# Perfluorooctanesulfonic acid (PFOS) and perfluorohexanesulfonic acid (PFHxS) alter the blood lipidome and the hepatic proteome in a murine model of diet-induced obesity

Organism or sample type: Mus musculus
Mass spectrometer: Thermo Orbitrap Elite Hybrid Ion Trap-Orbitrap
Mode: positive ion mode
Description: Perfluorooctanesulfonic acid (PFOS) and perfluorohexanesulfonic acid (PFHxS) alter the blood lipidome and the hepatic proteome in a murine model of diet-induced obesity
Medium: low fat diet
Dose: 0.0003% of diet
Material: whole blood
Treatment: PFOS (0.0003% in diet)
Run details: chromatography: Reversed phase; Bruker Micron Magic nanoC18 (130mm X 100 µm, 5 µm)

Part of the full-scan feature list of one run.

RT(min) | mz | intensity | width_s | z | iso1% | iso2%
38.68 | 405.960 | 9.9e2 | 11 | - | - | -
38.75 | 548.057 | 1.3e3 | 37 | - | - | -
38.75 | 620.097 | 1.2e3 | 82 | - | - | -
38.75 | 659.286 | 1.1e3 | 21 | - | - | -
38.75 | 786.520 | 1.0e3 | 29 | - | - | -
38.75 | 812.671 | 9.6e2 | 33 | - | - | -
38.78 | 672.427 | 1.2e3 | 32 | - | - | -
38.78 | 640.088 | 1.0e3 | 26 | - | - | -
38.81 | 557.455 | 1.1e3 | 9 | - | - | -
38.84 | 397.310 | 1.1e3 | 9 | - | - | -
38.89 | 490.107 | 1.5e3 | 116 | - | - | -
38.89 | 495.327 | 1.3e3 | 36 | - | - | -
38.91 | 473.075 | 5.0e3 | 105 | - | - | -
38.91 | 529.047 | 1.2e3 | 105 | - | - | -
38.94 | 619.096 | 2.2e3 | 268 | - | - | -
38.94 | 569.341 | 1.5e3 | 44 | - | - | -
38.94 | 931.223 | 1.1e3 | 18 | - | - | -
38.96 | 564.126 | 1.1e3 | 64 | - | - | -
39.01 | 447.099 | 1.5e4 | 94 | 1 | 31 | 19
39.01 | 397.042 | 9.9e3 | 11 | - | - | -
39.01 | 494.323 | 4.3e3 | 42 | - | - | -
39.01 | 777.231 | 3.6e3 | 175 | - | - | -
39.01 | 476.313 | 2.2e3 | 54 | - | - | -
39.01 | 354.807 | 1.6e3 | 31 | - | - | -
39.01 | 491.086 | 1.3e3 | 8 | - | - | -
39.01 | 441.068 | 1.3e3 | 40 | - | - | -
39.01 | 547.076 | 1.2e3 | 89 | - | - | -
39.01 | 859.202 | 1.1e3 | 23 | - | - | -
39.01 | 784.165 | 1.1e3 | 47 | - | - | -
39.01 | 501.107 | 1.1e3 | 65 | - | - | -
39.01 | 807.457 | 1.0e3 | 26 | - | - | -
39.05 | 611.183 | 1.2e3 | 119 | - | - | -
39.05 | 398.082 | 1.1e3 | 11 | - | - | -
39.05 | 408.204 | 1.0e3 | 23 | - | - | -
39.12 | 380.135 | 7.5e3 | 13 | - | - | -
39.12 | 387.290 | 1.7e3 | 39 | - | - | -
39.12 | 753.497 | 1.4e3 | 33 | - | - | -
39.12 | 437.326 | 1.3e3 | 34 | - | - | -
39.12 | 550.328 | 1.3e3 | 37 | - | - | -
39.12 | 606.136 | 1.0e3 | 18 | - | - | -
39.14 | 565.087 | 1.5e3 | 119 | - | - | -
39.14 | 623.410 | 1.2e3 | 34 | - | - | -
39.14 | 580.123 | 1.1e3 | 20 | - | - | -
39.14 | 705.209 | 1.1e3 | 62 | - | - | -
39.14 | 812.521 | 1.0e3 | 49 | - | - | -
39.18 | 421.233 | 2.2e4 | 13 | 1 | 17 | -
39.18 | 399.251 | 2.0e4 | 9 | 1 | 19 | -
39.18 | 599.114 | 6.7e3 | 13 | - | - | -
39.18 | 365.135 | 5.4e3 | 19 | - | - | -
39.18 | 417.017 | 2.6e3 | 39 | - | - | -
39.18 | 457.083 | 1.7e3 | 217 | - | - | -
39.18 | 797.524 | 1.3e3 | 41 | - | - | -
39.18 | 383.295 | 1.3e3 | 39 | - | - | -
39.18 | 389.305 | 9.8e2 | 43 | - | - | -
39.18 | 513.107 | 9.6e2 | 43 | - | - | -
39.22 | 603.533 | 3.3e3 | 237 | - | - | -
39.22 | 570.545 | 2.1e3 | 251 | - | - | -
39.22 | 377.266 | 1.8e3 | 29 | - | - | -
39.22 | 390.277 | 1.5e3 | 137 | - | - | -
39.22 | 647.435 | 1.4e3 | 10 | - | - | -
39.22 | 425.110 | 1.3e3 | 88 | - | - | -
39.22 | 402.988 | 1.3e3 | 46 | - | - | -
39.22 | 780.551 | 1.1e3 | 32 | - | - | -
39.22 | 513.241 | 1.0e3 | 36 | - | - | -
39.27 | 520.338 | 3.6e3 | 34 | 1 | 30 | -
39.27 | 669.416 | 2.6e3 | 10 | - | - | -
39.27 | 489.339 | 2.3e3 | 11 | - | - | -
39.27 | 502.328 | 2.0e3 | 47 | - | - | -
39.27 | 575.502 | 1.7e3 | 239 | - | - | -
39.27 | 545.114 | 1.4e3 | 175 | - | - | -
39.27 | 607.115 | 1.4e3 | 145 | - | - | -
39.27 | 455.350 | 1.1e3 | 39 | - | - | -
39.27 | 517.370 | 9.9e2 | 36 | - | - | -
39.27 | 361.066 | 9.5e2 | 22 | - | - | -
39.30 | 625.390 | 5.4e3 | 11 | 1 | 31 | -
39.30 | 620.436 | 2.1e3 | 11 | - | - | -
39.30 | 628.537 | 9.6e2 | 25 | - | - | -
39.34 | 581.364 | 7.7e3 | 12 | 1 | 33 | -
39.34 | 445.313 | 4.9e3 | 14 | - | - | -
39.34 | 478.208 | 2.9e3 | 21 | - | - | -
39.34 | 576.409 | 2.8e3 | 13 | - | - | -
39.34 | 460.197 | 2.7e3 | 32 | - | - | -
39.34 | 479.261 | 2.5e3 | 14 | - | - | -
39.34 | 559.383 | 1.7e3 | 9 | - | - | -
39.34 | 355.493 | 1.4e3 | 23 | - | - | -
39.34 | 355.423 | 9.9e2 | 21 | - | - | -
39.37 | 537.338 | 1.0e4 | 13 | - | - | -
39.37 | 401.288 | 8.8e3 | 9 | 1 | 23 | -
39.37 | 419.241 | 3.9e3 | 13 | - | - | -
39.37 | 357.259 | 3.5e3 | 11 | - | - | -
39.37 | 383.128 | 2.5e3 | 13 | - | - | -
39.37 | 355.482 | 1.3e3 | 15 | - | - | -
39.37 | 354.663 | 1.3e3 | 19 | - | - | -
39.42 | 405.222 | 1.9e4 | 21 | 1 | 21 | -
39.42 | 493.313 | 1.2e4 | 14 | - | - | -
39.42 | 449.287 | 8.6e3 | 11 | - | - | -
39.42 | 375.214 | 3.2e3 | 11 | - | - | -
39.49 | 405.262 | 1.2e4 | 13 | 1 | 23 | -
39.49 | 361.234 | 1.1e4 | 13 | - | - | -
39.49 | 396.069 | 2.4e3 | 13 | - | - | -
